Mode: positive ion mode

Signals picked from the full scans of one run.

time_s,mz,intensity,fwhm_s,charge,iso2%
665,102.129,1.8e1,5,-,-
665,155.971,1.2e1,9,-,-
666,147.947,2.0e1,8,-,-
666,149.026,9.6e0,6,-,-
666,101.242,6.1e0,6,-,-
667,114.966,1.6e1,15,-,-
667,272.883,1.4e1,6,-,-
667,116.969,1.3e1,15,-,-
667,200.203,1.2e1,7,-,-
667,244.897,1.0e1,12,-,-
667,144.967,1.0e1,6,-,-
667,133.932,7.1e0,7,-,-
667,201.977,6.1e0,10,-,-
668,184.930,1.9e1,7,-,-
668,101.073,1.7e1,20,-,-
668,128.953,1.5e1,15,-,-
668,102.094,5.1e0,7,-,-
669,130.011,5.1e0,11,-,-
670,185.932,2.0e1,13,-,-
670,103.961,1.5e1,6,-,-
670,108.962,1.4e1,5,-,-
670,100.323,1.1e1,5,-,-
670,113.516,9.1e0,8,-,-
671,181.927,1.8e1,17,-,-
671,101.132,4.1e0,6,-,-
672,156.994,2.1e1,15,-,-
672,135.974,1.1e1,12,-,-
673,184.925,2.0e1,8,-,-
673,189.925,1.3e1,10,-,-
673,195.990,8.5e0,6,-,-
673,284.912,7.1e0,8,-,-
673,100.164,7.1e0,9,-,-
673,171.154,5.1e0,14,-,-
674,102.130,1.3e1,8,-,-
674,297.080,1.2e1,10,-,-
675,178.995,2.7e1,15,-,-
675,108.518,1.8e1,74,-,-
675,165.990,1.4e1,10,-,-
675,110.980,1.4e1,8,-,-
675,300.873,1.1e1,11,-,-
